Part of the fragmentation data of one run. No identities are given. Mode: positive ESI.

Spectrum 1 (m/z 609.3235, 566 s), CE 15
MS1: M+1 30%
-----
93.0907(4%),
97.0490(1%),
105.0901(1%),
112.1043(2%),
125.1167(3%),
181.0715(1%),
211.1161(4%),
212.0117(7%),
221.1113(3%),
227.1521(7%),
267.1346(2%),
271.1736(1%),
281.0679(1%),
308.2545(3%),
356.0881(2%),
399.2467(3%),
421.2324(18%),
422.2116(1%),
423.1866(1%),
437.2310(5%),
452.9865(1%),
466.2595(3%),
479.2661(1%),
480.2600(2%),
500.1068(1%),
518.0477(4%),
523.3562(3%),
533.6404(4%),
563.3545(2%),
573.3792(2%),
609.3250(100%)
-----

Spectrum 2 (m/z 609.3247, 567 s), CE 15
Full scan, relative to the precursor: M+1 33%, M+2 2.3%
-----
55.0451(11%),
72.0599(9%),
83.9083(9%),
87.9985(12%),
91.9928(11%),
99.0934(13%),
113.0841(11%),
113.9335(10%),
114.9377(11%),
136.0844(11%),
136.1683(10%),
140.1681(19%),
167.9147(9%),
190.0347(9%),
207.9257(9%),
223.2817(11%),
226.7996(8%),
229.1192(9%),
267.8343(9%),
296.8282(10%),
312.1240(18%),
344.9654(14%),
349.4295(11%),
365.8833(13%),
418.0177(9%),
435.0678(10%),
444.2727(10%),
463.0686(12%),
474.0468(9%),
479.9209(12%),
497.7402(13%),
502.5676(9%),
529.8405(10%),
547.7363(10%),
568.3954(11%),
609.3243(100%)
-----

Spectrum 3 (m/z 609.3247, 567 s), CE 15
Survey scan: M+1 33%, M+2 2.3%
-----
162.8798(5%),
195.1192(4%),
227.1441(4%),
233.8227(9%),
242.9395(4%),
253.2100(6%),
257.9252(9%),
262.0268(6%),
295.1093(3%),
314.3022(7%),
330.2233(5%),
357.7712(4%),
371.1158(8%),
392.4490(4%),
409.2296(6%),
421.2243(12%),
421.2347(7%),
422.2358(5%),
425.1106(4%),
435.7385(4%),
437.2270(5%),
452.3972(5%),
464.9152(4%),
465.2403(3%),
465.2872(4%),
469.1467(6%),
471.0529(4%),
501.0260(8%),
518.4569(6%),
528.8165(4%),
528.9014(5%),
547.2842(5%),
558.2650(3%),
559.5329(6%),
587.5923(6%),
609.3245(100%)
-----

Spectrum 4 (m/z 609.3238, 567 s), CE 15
-----
57.9499(7%),
63.9087(12%),
64.0252(8%),
64.9257(14%),
69.9785(11%),
72.8770(10%),
87.8757(13%),
91.9217(7%),
115.9932(8%),
121.0462(8%),
129.9079(9%),
156.8791(23%),
169.9050(16%),
182.0568(7%),
193.0077(9%),
194.9619(9%),
225.9470(7%),
225.9695(8%),
230.2511(9%),
247.1738(10%),
254.1629(7%),
338.2815(8%),
376.1796(12%),
395.1052(10%),
397.3946(9%),
421.2296(12%),
421.3393(9%),
423.4955(8%),
458.7157(9%),
483.7414(9%),
514.8309(9%),
528.2018(13%),
554.7729(11%),
579.1978(8%),
580.3968(9%),
609.3237(100%)
-----

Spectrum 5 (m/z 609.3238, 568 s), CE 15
-----
158.9653(10%),
186.8725(7%),
195.1180(3%),
233.0055(5%),
265.9965(6%),
271.9435(4%),
312.9460(6%),
327.7723(9%),
328.3398(6%),
332.9632(4%),
335.8429(5%),
349.9945(4%),
383.1814(4%),
394.8683(5%),
397.0769(6%),
401.1530(12%),
421.2299(17%),
437.2261(4%),
445.7617(4%),
446.2940(13%),
453.4918(7%),
458.9368(4%),
473.3231(4%),
475.5132(5%),
477.3926(6%),
485.7568(6%),
491.5555(8%),
493.5450(5%),
505.0711(4%),
508.5333(9%),
519.4513(6%),
529.7399(7%),
575.7385(5%),
579.8449(6%),
581.3015(3%),
609.3245(100%)
-----

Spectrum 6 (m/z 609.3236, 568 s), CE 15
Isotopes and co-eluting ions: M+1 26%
-----
61.0922(10%),
65.0225(11%),
67.9213(14%),
76.0222(11%),
95.0724(11%),
100.8582(12%),
102.9283(15%),
108.1371(32%),
128.0826(14%),
145.0510(10%),
150.0857(14%),
162.8721(10%),
174.9659(10%),
177.1821(11%),
207.9510(13%),
229.1528(24%),
242.2702(14%),
249.8849(12%),
275.1335(13%),
286.0168(14%),
303.1302(11%),
339.9653(12%),
348.2101(21%),
356.9383(17%),
367.3213(10%),
373.8348(10%),
388.3114(12%),
410.7337(23%),
424.7970(13%),
434.3525(28%),
448.9706(16%),
451.9258(12%),
490.5881(10%),
509.1207(10%),
521.1166(12%),
609.3223(100%)
-----

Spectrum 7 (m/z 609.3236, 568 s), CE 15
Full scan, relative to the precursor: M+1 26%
-----
83.1072(7%),
181.8502(10%),
205.0435(11%),
211.8583(18%),
227.1478(7%),
276.9220(11%),
289.8898(7%),
291.1177(7%),
297.1671(9%),
342.9692(15%),
351.8038(8%),
362.1098(26%),
363.1709(17%),
363.8877(7%),
377.6901(7%),
398.1602(30%),
407.7870(28%),
408.2580(13%),
413.8160(8%),
416.9197(17%),
421.2204(18%),
421.2316(10%),
437.2233(32%),
439.2657(19%),
480.2936(8%),
484.2987(8%),
487.3133(18%),
525.7737(17%),
525.8939(21%),
533.0179(8%),
544.4579(10%),
570.1420(11%),
571.5486(8%),
576.4960(7%),
609.3154(61%),
609.3266(100%)
-----

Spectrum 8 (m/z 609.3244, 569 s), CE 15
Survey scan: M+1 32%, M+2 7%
-----
62.9908(8%),
64.0516(8%),
65.8933(10%),
69.0056(10%),
78.9158(8%),
85.9771(9%),
91.1188(30%),
100.0979(9%),
167.1926(13%),
175.8154(9%),
179.1534(9%),
182.9320(11%),
213.8207(16%),
216.7484(11%),
229.9972(14%),
230.2619(11%),
249.1850(8%),
272.7746(10%),
287.9420(10%),
358.8020(9%),
375.7474(9%),
375.8406(13%),
407.2581(12%),
409.8430(10%),
410.8359(11%),
416.7840(9%),
429.2798(14%),
459.2242(11%),
463.2906(10%),
469.8380(14%),
472.0340(15%),
496.8086(14%),
510.4059(10%),
537.9869(9%),
549.4120(11%),
609.3233(100%)
-----

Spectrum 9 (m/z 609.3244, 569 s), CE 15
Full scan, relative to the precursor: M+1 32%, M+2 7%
-----
109.1241(3%),
152.8064(7%),
157.9150(6%),
195.1205(5%),
211.1160(5%),
221.1024(3%),
227.1518(6%),
244.1550(3%),
246.2425(4%),
246.8660(3%),
253.1595(4%),
292.7116(4%),
330.0248(9%),
331.7920(9%),
342.3786(5%),
366.4333(5%),
371.0930(4%),
375.8830(8%),
375.9295(11%),
397.0793(3%),
397.4446(5%),
421.2236(5%),
439.2339(3%),
466.9612(3%),
525.5112(3%),
536.7298(8%),
546.3874(3%),
565.5809(16%),
573.0513(4%),
578.0143(3%),
580.9943(9%),
587.4688(7%),
591.2874(5%),
599.7949(3%),
601.2944(9%),
609.3236(100%)
-----

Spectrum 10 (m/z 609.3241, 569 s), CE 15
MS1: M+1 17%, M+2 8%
-----
58.8951(11%),
66.8909(12%),
67.8871(11%),
95.9803(11%),
97.9075(15%),
98.1253(11%),
111.1149(21%),
112.9457(12%),
142.0842(13%),
158.8557(16%),
164.8093(16%),
164.9584(16%),
165.0492(19%),
166.1617(13%),
184.0185(17%),
210.1155(16%),
240.7940(17%),
241.9071(11%),
275.2994(11%),
281.2029(13%),
282.9118(11%),
312.3214(12%),
337.1684(12%),
350.9343(14%),
365.7971(11%),
414.3203(10%),
427.4572(24%),
469.8231(12%),
491.3581(12%),
512.6113(17%),
542.2421(18%),
578.9531(12%),
585.7109(16%),
587.7989(10%),
594.9022(14%),
609.3232(100%)
-----

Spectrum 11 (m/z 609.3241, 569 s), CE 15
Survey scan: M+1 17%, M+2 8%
-----
106.9254(6%),
107.1049(5%),
121.1392(7%),
125.1174(6%),
135.8797(18%),
136.0839(10%),
184.9090(28%),
227.1479(7%),
257.2547(6%),
259.0702(6%),
273.3144(6%),
300.0463(7%),
310.8519(8%),
313.2377(21%),
316.1160(8%),
343.6940(12%),
367.7542(5%),
381.2795(5%),
395.0044(12%),
396.8061(6%),
416.9051(12%),
421.2344(15%),
422.2296(7%),
483.5474(8%),
494.8233(12%),
502.1246(19%),
517.3579(12%),
525.2526(5%),
553.3566(5%),
565.9752(5%),
583.4547(5%),
588.4748(6%),
591.3467(5%),
603.5098(5%),
604.7360(7%),
609.3218(100%)
-----

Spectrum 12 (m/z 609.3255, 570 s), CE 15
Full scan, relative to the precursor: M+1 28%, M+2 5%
-----
58.0009(15%),
58.0370(16%),
72.9125(20%),
74.0803(20%),
92.9053(22%),
119.9507(16%),
137.1050(22%),
142.9344(15%),
178.2164(22%),
183.7784(35%),
195.7867(42%),
203.8399(17%),
204.1146(23%),
214.9069(20%),
264.2961(16%),
269.8322(15%),
275.2748(19%),
277.7736(18%),
280.7816(19%),
281.9868(15%),
292.8018(21%),
294.3167(15%),
300.2152(15%),
328.0798(17%),
333.2961(21%),
344.8470(16%),
372.7541(22%),
393.8922(26%),
414.4245(30%),
432.6575(21%),
452.6639(18%),
460.2217(21%),
464.0088(21%),
493.0911(18%),
575.8336(32%),
609.3234(100%)
-----

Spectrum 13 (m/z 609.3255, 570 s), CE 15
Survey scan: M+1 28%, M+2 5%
-----
136.0844(6%),
143.0288(7%),
174.0714(9%),
215.9647(11%),
254.2833(15%),
278.1935(9%),
278.7126(21%),
319.9373(15%),
330.3663(19%),
343.9167(6%),
348.1571(8%),
349.2997(8%),
377.8317(14%),
384.2216(8%),
393.4328(8%),
396.2481(9%),
397.4583(32%),
412.0140(7%),
420.6973(33%),
421.2228(14%),
421.2398(14%),
425.4919(14%),
435.9026(22%),
437.2252(16%),
446.0771(21%),
488.7119(7%),
503.4160(6%),
511.7863(10%),
546.8320(10%),
586.9807(11%),
589.1537(8%),
597.0664(16%),
603.2277(25%),
606.6076(8%),
607.7101(9%),
609.3239(100%)
-----

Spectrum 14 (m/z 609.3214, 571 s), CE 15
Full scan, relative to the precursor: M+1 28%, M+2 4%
-----
68.0348(16%),
77.8799(17%),
103.0737(15%),
108.0152(18%),
113.9589(18%),
117.8390(14%),
122.8664(16%),
122.9925(34%),
123.8568(16%),
147.1697(22%),
150.1148(17%),
157.0329(23%),
161.0461(22%),
161.1209(18%),
170.1655(19%),
181.1754(17%),
251.1003(16%),
259.9214(14%),
291.7532(14%),
300.8076(17%),
313.8006(29%),
334.1867(16%),
337.3985(15%),
344.3564(14%),
356.9630(20%),
381.8776(15%),
383.0800(18%),
389.6609(19%),
455.8181(15%),
471.0514(23%),
518.3483(23%),
522.1071(16%),
540.1026(18%),
544.1522(17%),
552.2896(19%),
609.3239(100%)
-----

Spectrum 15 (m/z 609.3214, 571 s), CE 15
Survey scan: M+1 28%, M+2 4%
-----
65.9102(4%),
133.1078(5%),
143.8952(14%),
190.8492(9%),
209.9556(29%),
211.0995(8%),
234.1125(22%),
247.7297(5%),
312.3543(6%),
322.0381(5%),
334.0226(6%),
337.2340(4%),
356.6761(5%),
362.9085(10%),
368.8235(5%),
374.7863(17%),
376.2877(15%),
379.3183(4%),
405.2751(10%),
420.4742(5%),
421.2351(6%),
437.2248(5%),
450.4737(8%),
470.1081(5%),
482.2112(5%),
484.1810(11%),
492.8002(8%),
496.1805(8%),
496.5515(5%),
502.2547(4%),
510.7602(4%),
523.5980(5%),
536.6960(6%),
538.1557(5%),
566.6776(7%),
609.3207(100%)
-----

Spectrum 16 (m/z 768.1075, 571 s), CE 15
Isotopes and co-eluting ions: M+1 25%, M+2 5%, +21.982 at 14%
-----
56.9920(48%),
57.9092(35%),
64.0832(30%),
69.9609(30%),
75.0126(39%),
77.0791(26%),
120.0865(29%),
123.9785(25%),
136.0826(56%),
156.8115(29%),
174.0912(28%),
194.1561(32%),
221.2766(28%),
236.7439(33%),
239.1682(76%),
241.9267(26%),
254.9744(26%),
261.1460(100%),
279.0943(28%),
338.7528(25%),
340.1014(38%),
373.3807(49%),
411.3236(38%),
437.2361(43%),
453.3179(28%),
476.2899(24%),
481.7954(27%),
484.3678(34%),
515.6058(26%),
521.5632(27%),
550.3427(27%),
563.5106(28%),
591.8773(27%),
623.7837(36%),
681.1871(26%),
748.0017(25%)
-----

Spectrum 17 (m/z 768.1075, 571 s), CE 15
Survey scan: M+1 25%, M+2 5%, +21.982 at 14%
-----
79.8959(6%),
136.0818(6%),
147.8818(12%),
159.0803(6%),
163.1385(6%),
164.2125(11%),
165.1212(8%),
184.1173(10%),
207.8827(6%),
238.2931(8%),
240.9827(31%),
261.1459(100%),
262.1506(6%),
269.2058(23%),
290.8035(7%),
299.9557(9%),
321.6780(10%),
332.8258(13%),
381.8255(7%),
391.7386(9%),
399.4701(9%),
412.7339(14%),
428.0412(12%),
428.0499(17%),
461.6717(9%),
521.0797(7%),
528.4712(8%),
529.4400(8%),
534.5563(8%),
540.5107(7%),
586.9925(7%),
589.6251(7%),
636.3097(6%),
692.7064(6%),
735.0516(9%),
768.1138(16%)
-----

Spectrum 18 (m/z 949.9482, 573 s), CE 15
-----
59.9264(11%),
61.9206(6%),
80.9935(9%),
86.0172(5%),
100.9628(11%),
119.0856(6%),
128.0904(11%),
136.0844(8%),
148.1044(6%),
150.0898(7%),
163.9142(10%),
209.0493(5%),
211.2384(7%),
261.1495(7%),
303.9218(5%),
329.3332(8%),
398.4203(7%),
428.0439(22%),
429.7012(6%),
443.3026(100%),
444.3060(22%),
464.0288(7%),
484.5068(7%),
489.2063(5%),
509.5324(7%),
550.2481(5%),
571.9767(5%),
585.8632(7%),
596.3450(9%),
624.2569(6%),
728.4008(6%),
918.4984(7%),
919.8711(7%),
920.1882(23%),
933.3178(14%),
935.3665(6%)
-----

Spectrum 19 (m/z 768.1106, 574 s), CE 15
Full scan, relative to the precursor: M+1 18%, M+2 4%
-----
67.0918(5%),
114.0603(12%),
132.0673(4%),
136.0830(14%),
149.1936(5%),
179.1060(9%),
202.1550(5%),
216.1179(4%),
244.1377(5%),
261.1439(100%),
261.7460(6%),
262.1461(9%),
302.1912(4%),
337.2086(5%),
393.8611(11%),
428.0362(6%),
428.0510(13%),
440.1241(5%),
463.9125(9%),
463.9612(5%),
497.0910(5%),
525.2075(4%),
529.1485(4%),
556.0907(4%),
571.5266(5%),
612.3605(5%),
632.9543(9%),
675.8372(6%),
682.2829(9%),
701.8441(8%),
712.3297(4%),
714.8837(6%),
720.7311(7%),
752.3740(4%),
768.1030(11%)
-----

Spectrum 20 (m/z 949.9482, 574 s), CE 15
-----
428.0485(12%),
443.3032(100%),
444.3089(26%),
445.3119(10%),
569.5911(6%),
822.3741(5%)
-----

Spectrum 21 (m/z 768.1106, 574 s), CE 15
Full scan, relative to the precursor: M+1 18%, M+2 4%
-----
72.0622(8%),
88.0431(7%),
113.0778(7%),
130.0909(9%),
132.0679(6%),
136.0798(7%),
136.0835(24%),
159.0777(9%),
185.1527(16%),
214.1196(5%),
234.1188(6%),
250.1157(6%),
253.1337(9%),
261.1250(21%),
261.1458(100%),
262.1464(17%),
263.1373(23%),
279.1688(7%),
341.1079(5%),
359.1134(11%),
363.2459(7%),
428.0222(5%),
428.0319(11%),
428.0454(40%),
428.0572(35%),
429.0444(12%),
454.7363(6%),
523.2762(5%),
543.4459(9%),
628.3331(17%),
703.6646(16%),
704.3075(16%),
709.3051(6%),
733.6657(15%),
758.2068(11%),
768.1151(37%)
-----

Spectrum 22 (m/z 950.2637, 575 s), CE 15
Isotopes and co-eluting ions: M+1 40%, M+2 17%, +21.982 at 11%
-----
59.9497(5%),
68.8781(5%),
99.8879(5%),
135.1698(5%),
136.0826(13%),
261.1460(8%),
341.2415(9%),
428.0485(18%),
435.4386(4%),
443.1808(4%),
443.3038(100%),
444.3075(23%),
445.3052(10%),
547.9277(9%),
716.0203(5%),
753.0338(5%),
806.1907(4%),
886.2482(12%),
912.2830(6%),
933.3570(5%),
933.6905(5%),
950.2656(48%)
-----

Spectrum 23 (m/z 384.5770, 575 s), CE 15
-----
136.0831(100%),
137.0857(12%),
150.0706(16%),
210.2393(4%),
252.8537(5%),
272.1207(12%),
274.2368(7%),
303.8955(7%),
304.2692(8%),
321.3524(7%),
330.0791(4%)
-----

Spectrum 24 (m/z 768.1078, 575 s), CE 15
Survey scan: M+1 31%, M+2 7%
-----
100.0807(6%),
261.1468(100%),
261.1860(5%),
262.1475(18%),
262.1564(6%),
331.0805(8%),
428.0467(7%),
429.0536(4%),
481.1609(4%),
494.5324(5%),
508.0109(8%),
515.3713(8%),
543.3265(4%),
571.3991(5%),
591.9344(4%),
608.9686(5%),
661.9188(7%),
685.3507(12%),
707.5498(4%),
731.3931(6%),
768.1049(20%)
-----

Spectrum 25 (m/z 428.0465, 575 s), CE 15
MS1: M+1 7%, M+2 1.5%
-----
136.0828(100%),
137.0828(8%),
138.0853(45%),
188.0154(24%),
194.1476(9%),
196.8625(26%),
207.2615(16%),
223.9079(33%),
233.0964(54%),
238.0975(28%),
246.0812(17%),
266.0890(40%),
285.1650(18%),
303.1533(28%),
315.1960(19%),
324.2702(14%),
349.1323(10%),
366.2595(22%),
368.7261(11%),
404.4134(49%),
411.1824(54%),
425.3001(31%)
-----

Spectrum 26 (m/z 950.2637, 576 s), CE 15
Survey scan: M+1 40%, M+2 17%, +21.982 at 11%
-----
136.0825(8%),
159.0809(5%),
261.1432(6%),
341.2428(5%),
428.0497(19%),
443.3027(100%),
444.3051(25%),
445.3122(7%),
950.2681(42%)
-----

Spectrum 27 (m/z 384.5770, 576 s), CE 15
-----
64.0625(23%),
95.0705(23%),
99.0024(25%),
99.0751(13%),
107.0004(10%),
119.0546(13%),
119.8785(18%),
123.9642(17%),
130.0560(14%),
136.0829(100%),
137.0806(30%),
158.0477(23%),
162.1189(10%),
164.8218(10%),
170.1132(14%),
184.0630(10%),
261.1472(25%),
269.2364(50%),
296.0576(10%)
-----

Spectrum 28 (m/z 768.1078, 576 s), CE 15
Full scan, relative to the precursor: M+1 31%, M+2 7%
-----
85.0827(5%),
102.0556(5%),
114.0577(5%),
132.0680(6%),
136.0812(19%),
137.9005(9%),
175.0758(4%),
184.1165(8%),
216.1500(5%),
243.1354(7%),
261.1447(100%),
262.1436(5%),
336.3272(12%),
341.1082(6%),
342.1099(10%),
396.2523(8%),
428.0409(14%),
428.0515(25%),
429.0507(5%),
649.0644(4%),
746.4515(5%),
768.1008(10%)
-----

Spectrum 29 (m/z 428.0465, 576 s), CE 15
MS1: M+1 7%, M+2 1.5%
-----
97.1188(30%),
119.0544(20%),
136.0818(100%),
144.1045(19%),
153.1617(12%),
189.2061(12%),
215.1995(19%),
227.9786(16%),
310.6687(16%),
310.8690(57%),
330.0789(35%),
340.1555(12%),
348.1387(21%),
367.3204(16%),
403.1907(20%),
412.3374(60%)
-----

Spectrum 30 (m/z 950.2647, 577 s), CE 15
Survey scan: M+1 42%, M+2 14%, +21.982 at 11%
-----
136.0817(5%),
235.2125(4%),
261.1461(8%),
341.2395(5%),
428.0478(25%),
443.3035(100%),
444.3078(27%),
445.3033(15%),
633.0422(5%),
950.2644(38%)
-----

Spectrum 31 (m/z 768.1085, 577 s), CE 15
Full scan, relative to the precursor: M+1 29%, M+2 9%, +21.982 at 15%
-----
131.1120(10%),
132.0698(8%),
136.0830(24%),
142.1072(6%),
195.0230(4%),
261.1465(100%),
262.1500(10%),
271.7600(11%),
312.8934(4%),
314.0341(6%),
360.7276(12%),
416.2517(6%),
428.0483(20%),
429.0497(5%),
438.0894(9%),
511.2823(7%),
585.4307(8%),
636.9050(6%),
646.1558(6%),
722.3025(4%),
760.0757(4%),
763.7627(4%),
768.1012(13%)
-----

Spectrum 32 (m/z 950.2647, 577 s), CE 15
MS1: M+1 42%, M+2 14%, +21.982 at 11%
-----
136.0821(11%),
261.1459(11%),
341.2420(6%),
428.0492(18%),
443.3039(100%),
444.3086(21%),
445.2974(10%),
445.3057(11%),
950.2552(35%),
950.2730(21%)
-----

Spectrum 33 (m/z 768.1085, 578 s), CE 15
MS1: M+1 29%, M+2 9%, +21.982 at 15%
-----
88.0405(5%),
114.0583(7%),
136.0818(20%),
159.0772(10%),
186.8493(4%),
243.1381(13%),
261.1443(100%),
261.2622(11%),
262.1472(13%),
263.1433(7%),
325.8970(5%),
380.7426(5%),
410.0395(8%),
428.0459(11%),
508.0057(12%),
683.6324(5%),
768.1146(24%)
-----

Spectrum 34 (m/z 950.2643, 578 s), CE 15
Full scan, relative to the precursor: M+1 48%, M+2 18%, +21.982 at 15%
-----
67.0735(4%),
114.0585(5%),
136.0818(11%),
159.0776(6%),
261.1451(8%),
342.2443(5%),
410.0344(4%),
428.0459(23%),
443.3041(100%),
444.3074(21%),
445.3006(6%),
445.3102(5%),
901.0765(7%),
950.2652(54%)
-----

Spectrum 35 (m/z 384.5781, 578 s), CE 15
-----
81.0645(10%),
88.0426(9%),
91.8760(7%),
95.1062(31%),
99.0751(14%),
132.0682(14%),
136.0823(100%),
136.9526(7%),
137.0855(14%),
141.0711(11%),
146.0450(13%),
156.1245(9%),
162.8426(15%),
198.0407(13%),
202.1212(14%),
219.1718(8%),
229.1629(9%),
235.7361(12%),
245.1361(11%),
256.1335(8%),
264.2704(45%),
279.2536(86%),
298.7780(21%),
337.7357(13%),
339.0746(18%),
367.2379(37%),
379.1015(10%)
-----

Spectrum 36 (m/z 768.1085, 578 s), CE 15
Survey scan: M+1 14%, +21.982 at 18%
-----
114.0574(5%),
120.1020(9%),
136.0816(22%),
142.1044(6%),
159.0816(5%),
209.0879(5%),
231.1371(6%),
243.1339(13%),
261.1453(100%),
262.1445(16%),
262.1503(5%),
381.9737(13%),
428.0451(18%),
428.0567(6%),
429.0495(7%),
451.8619(4%),
491.7954(10%),
508.0074(8%),
541.5221(7%),
542.3741(4%),
577.3291(5%),
650.4652(5%),
682.5421(4%),
704.4008(15%),
713.4144(5%),
716.8217(7%),
721.4280(4%),
750.3882(5%),
751.7339(8%),
768.1000(18%)
-----

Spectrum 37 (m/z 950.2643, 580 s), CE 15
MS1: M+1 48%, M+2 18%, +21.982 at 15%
-----
136.0826(12%),
159.0780(6%),
330.0804(4%),
341.2387(6%),
410.0367(5%),
428.0479(21%),
443.3026(100%),
444.3064(29%),
445.3074(7%),
558.6233(4%),
912.9256(5%),
950.2617(41%)
-----

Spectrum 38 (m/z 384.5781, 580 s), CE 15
-----
65.0561(20%),
133.0821(18%),
136.0833(100%),
148.0875(22%),
157.0629(7%),
177.0171(9%),
192.0632(8%),
226.2403(14%),
258.9154(11%),
284.1337(16%),
312.0630(9%),
368.2683(7%)
-----

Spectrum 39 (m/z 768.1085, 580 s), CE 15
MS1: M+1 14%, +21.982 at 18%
-----
136.0806(5%),
159.0804(21%),
261.1460(100%),
261.7789(4%),
262.1520(12%),
410.0337(8%),
428.0437(5%),
429.2036(4%),
508.0124(5%),
748.7009(11%),
768.1011(16%),
768.1168(17%)
-----

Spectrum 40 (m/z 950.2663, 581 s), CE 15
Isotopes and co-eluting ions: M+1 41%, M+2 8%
-----
65.0437(5%),
104.9840(4%),
112.8667(5%),
136.0840(4%),
159.0815(5%),
213.2266(5%),
232.9572(5%),
237.2817(5%),
307.0581(5%),
332.6982(6%),
341.2404(11%),
387.2645(7%),
401.1965(4%),
428.0466(17%),
439.4805(4%),
443.3039(100%),
444.3051(15%),
444.3152(7%),
444.5407(5%),
484.1062(5%),
484.5879(7%),
527.9642(5%),
608.4883(4%),
666.4402(5%),
688.9130(4%),
725.8864(4%),
799.0330(7%),
802.5461(4%),
819.2800(5%),
851.1331(5%),
870.1255(6%),
871.0705(7%),
914.7755(6%),
930.5291(9%),
950.2561(24%),
950.2770(16%)
-----

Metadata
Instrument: Waters SYNAPT G2-S
